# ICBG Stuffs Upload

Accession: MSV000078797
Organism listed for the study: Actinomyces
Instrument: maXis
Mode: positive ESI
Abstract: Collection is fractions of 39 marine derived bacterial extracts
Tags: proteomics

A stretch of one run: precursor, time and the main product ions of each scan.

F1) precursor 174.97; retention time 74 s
60.35[36] | 99.95[39] | 101.33[25] | 102.96[37] | 115.97[30]
116.94[30] | 120.95[29] | 122.94[29] | 124.97[30] | 136.95[34]
138.95[26] | 140.94[29] | 140.96[36] | 142.99[26] | 156.64[29]
156.96[46] | 174.97[100] | 174.99[65]

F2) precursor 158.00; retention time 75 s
51.91[40] | 88.95[42] | 90.26[34] | 97.96[33] | 106.94[36]
106.97[71] | 107.00[34] | 108.95[44] | 115.97[84] | 124.97[41]
125.48[36] | 125.97[36] | 129.46[43] | 133.98[100] | 138.96[37]
138.97[34] | 142.99[62] | 143.49[47]

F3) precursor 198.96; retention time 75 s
66.97[21] | 87.81[23] | 88.10[18] | 91.21[23] | 98.24[20]
120.96[20] | 121.95[20] | 132.90[20] | 134.94[18] | 138.96[31]
141.97[18] | 150.95[37] | 156.97[33] | 158.97[20] | 162.03[18]
166.47[25] | 174.97[100] | 176.98[24]

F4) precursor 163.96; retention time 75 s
106.96[61] | 107.96[42] | 113.99[28] | 115.95[39] | 115.97[52]
116.47[23] | 116.94[56] | 116.97[39] | 121.94[28] | 122.01[22]
124.97[54] | 127.94[46] | 129.46[41] | 133.98[100] | 134.48[46]
136.96[14] | 146.45[44] | 163.96[34]

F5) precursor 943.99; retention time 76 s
265.46[26] | 280.83[21] | 395.49[22] | 424.46[38] | 438.85[18]
545.98[31] | 653.32[22] | 747.68[32] | 764.63[32] | 785.05[17]
789.95[27] | 902.01[17] | 922.01[21] | 935.19[19] | 935.90[17]
942.04[24] | 943.99[100] | 944.21[19]

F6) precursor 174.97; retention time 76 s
70.65[33] | 88.95[31] | 95.72[31] | 101.74[35] | 115.97[40]
118.92[32] | 120.33[31] | 127.94[29] | 129.74[30] | 133.98[60]
134.95[29] | 137.83[31] | 138.95[29] | 139.95[30] | 142.98[37]
156.96[100] | 163.91[33] | 174.97[95]

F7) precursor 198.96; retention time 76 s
59.97[26] | 60.75[26] | 89.92[33] | 113.97[27] | 120.95[68]
122.95[50] | 138.95[100] | 138.98[32] | 139.96[28] | 140.96[47]
153.97[27] | 156.97[60] | 157.96[40] | 158.96[45] | 173.01[27]
174.98[87] | 176.98[31] | 177.00[30]

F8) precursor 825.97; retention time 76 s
171.95[29] | 181.03[26] | 317.89[22] | 378.91[24] | 411.99[21]
469.89[17] | 469.93[23] | 470.90[22] | 564.18[19] | 581.91[23]
581.94[24] | 669.69[31] | 679.70[20] | 703.17[22] | 714.98[19]
755.99[27] | 766.74[19] | 825.96[100]

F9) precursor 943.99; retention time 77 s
107.96[16] | 368.97[14] | 387.47[25] | 442.48[15] | 452.86[14]
508.48[13] | 619.22[18] | 676.92[13] | 685.08[14] | 695.34[14]
700.05[14] | 718.12[13] | 734.62[14] | 767.52[18] | 789.98[13]
855.58[13] | 943.98[100] | 944.23[16]

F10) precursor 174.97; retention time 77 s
49.48[34] | 85.48[33] | 88.98[28] | 94.55[29] | 106.96[25]
116.75[26] | 121.62[33] | 124.98[53] | 130.69[25] | 138.55[29]
138.95[100] | 139.95[30] | 140.94[27] | 142.99[27] | 158.97[29]
165.47[25] | 168.94[26] | 174.97[89]

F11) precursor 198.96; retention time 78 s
59.65[19] | 89.90[30] | 93.16[23] | 116.94[47] | 117.94[24]
120.95[20] | 122.95[29] | 124.11[22] | 134.94[34] | 137.06[25]
138.95[75] | 140.96[37] | 157.97[21] | 158.97[33] | 160.11[21]
165.47[24] | 174.97[100] | 176.98[51]

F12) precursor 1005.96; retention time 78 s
207.19[29] | 503.90[20] | 509.90[25] | 526.74[19] | 657.92[20]
657.99[22] | 723.58[26] | 902.04[27] | 916.05[32] | 926.63[25]
939.51[27] | 943.99[40] | 945.13[33] | 951.76[18] | 957.33[22]
989.96[27] | 1005.95[100] | 1006.09[25]

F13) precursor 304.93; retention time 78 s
51.30[52] | 132.91[43] | 136.46[49] | 140.98[37] | 182.42[52]
192.88[42] | 200.92[44] | 209.89[54] | 212.93[67] | 217.93[36]
236.97[44] | 245.89[100] | 248.94[51] | 253.90[48] | 253.93[45]
259.11[41] | 261.92[44] | 263.90[65]

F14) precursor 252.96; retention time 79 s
126.01[12] | 126.81[12] | 139.01[15] | 149.78[14] | 164.47[13]
165.90[16] | 169.93[13] | 180.92[19] | 198.93[70] | 199.93[21]
201.91[12] | 209.93[14] | 216.94[64] | 234.95[100] | 235.96[12]
236.95[15] | 248.94[14] | 252.96[23]

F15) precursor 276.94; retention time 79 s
66.40[58] | 77.63[48] | 142.99[68] | 152.95[63] | 160.99[43]
166.92[54] | 187.29[49] | 188.27[50] | 189.97[44] | 194.91[60]
198.92[53] | 204.98[45] | 213.43[44] | 216.95[100] | 223.16[54]
234.95[64] | 248.95[44] | 261.91[53]

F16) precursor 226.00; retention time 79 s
74.59[40] | 95.92[68] | 120.95[84] | 131.09[37] | 138.96[37]
140.96[36] | 146.92[45] | 152.95[44] | 156.95[40] | 156.98[75]
159.01[40] | 159.97[44] | 164.01[41] | 166.97[42] | 168.93[59]
184.97[100] | 185.94[49] | 221.94[37]

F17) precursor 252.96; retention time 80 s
75.65[14] | 117.96[14] | 134.95[13] | 154.97[14] | 163.96[17]
174.99[17] | 180.91[13] | 184.93[14] | 198.93[48] | 199.93[18]
208.92[23] | 216.94[37] | 219.24[15] | 233.96[13] | 234.95[100]
235.94[18] | 252.95[33] | 252.96[25]

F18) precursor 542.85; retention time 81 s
95.01[59] | 107.97[48] | 248.92[46] | 285.27[54] | 302.95[70]
312.96[100] | 320.46[49] | 329.91[66] | 330.50[62] | 330.97[48]
339.48[48] | 350.88[58] | 357.30[52] | 374.38[49] | 395.47[53]
404.50[47] | 429.46[70] | 454.95[50]

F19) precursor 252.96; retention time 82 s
72.04[8] | 118.58[7] | 145.47[9] | 163.95[7] | 170.11[8]
174.98[14] | 180.92[8] | 185.90[8] | 186.41[9] | 198.93[25]
208.93[13] | 215.90[9] | 216.94[30] | 217.94[8] | 221.90[9]
233.92[8] | 234.95[100] | 252.96[26]

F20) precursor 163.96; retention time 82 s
64.93[30] | 85.19[66] | 85.97[45] | 88.95[45] | 97.95[59]
115.97[48] | 118.93[55] | 124.98[65] | 125.98[34] | 133.98[100]
134.48[44] | 134.94[31] | 136.95[55] | 137.94[52] | 142.99[53]
143.97[18] | 147.96[34] | 152.96[39]

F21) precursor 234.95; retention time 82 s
106.96[28] | 116.53[27] | 116.93[31] | 121.99[29] | 124.97[36]
138.98[27] | 139.45[31] | 152.96[29] | 155.92[39] | 164.61[28]
168.20[33] | 168.93[27] | 191.94[29] | 196.92[27] | 198.93[68]
203.93[27] | 217.94[33] | 234.95[100]

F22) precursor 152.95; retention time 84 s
48.93[39] | 77.03[40] | 103.05[42] | 113.15[25] | 116.93[100]
133.04[19] | 134.95[38] | 135.95[24] | 151.01[35] | 152.96[45]

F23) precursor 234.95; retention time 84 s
81.44[19] | 88.42[19] | 115.85[23] | 120.95[21] | 131.19[20]
165.90[20] | 166.96[21] | 180.92[33] | 182.91[20] | 198.93[52]
203.46[19] | 216.94[38] | 216.96[20] | 218.93[28] | 231.96[25]
232.96[39] | 234.95[100] | 234.99[31]

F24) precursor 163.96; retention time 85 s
79.99[43] | 88.96[52] | 97.96[45] | 109.07[48] | 113.48[39]
115.97[71] | 121.24[57] | 124.98[93] | 127.94[42] | 133.98[52]
134.98[39] | 142.98[100] | 143.48[48] | 143.63[33] | 152.95[32]
152.96[38] | 152.97[55] | 163.96[34]

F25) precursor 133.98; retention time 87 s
88.95[100] | 104.90[32] | 109.28[14] | 111.60[49] | 115.98[66]
116.93[28] | 117.97[53] | 120.08[40] | 124.92[39] | 124.98[63]
132.37[30] | 133.98[69]

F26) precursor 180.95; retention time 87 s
97.97[30] | 105.10[45] | 109.01[39] | 117.94[49] | 125.07[43]
148.08[41] | 152.95[100] | 157.01[34] | 157.03[11] | 164.97[52]
176.99[45]

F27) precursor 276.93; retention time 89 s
76.22[44] | 116.93[45] | 150.96[59] | 166.95[42] | 170.96[41]
172.50[45] | 177.92[47] | 198.93[82] | 200.92[50] | 201.93[42]
212.93[41] | 216.96[53] | 221.92[42] | 223.03[41] | 234.95[100]
236.96[40] | 252.96[40] | 255.00[44]

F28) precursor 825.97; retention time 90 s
264.90[20] | 337.91[39] | 339.91[17] | 413.93[34] | 441.86[23]
451.90[27] | 453.97[17] | 469.91[25] | 470.90[33] | 562.78[31]
581.95[19] | 582.01[21] | 582.95[21] | 664.70[23] | 693.96[23]
704.67[27] | 710.84[19] | 825.96[100]

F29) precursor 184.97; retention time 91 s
56.64[16] | 64.11[19] | 97.96[18] | 101.95[17] | 106.96[27]
115.97[49] | 116.47[17] | 117.66[18] | 124.98[45] | 133.89[20]
133.98[100] | 134.98[18] | 138.96[22] | 143.99[16] | 158.97[17]
164.46[18] | 172.96[16] | 173.97[20]

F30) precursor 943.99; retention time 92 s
79.70[20] | 94.59[21] | 289.47[21] | 321.46[30] | 325.35[25]
444.08[32] | 447.33[33] | 480.98[24] | 489.00[26] | 545.93[24]
572.09[21] | 594.79[16] | 644.69[28] | 708.71[20] | 811.68[35]
918.03[17] | 943.71[17] | 943.98[100]
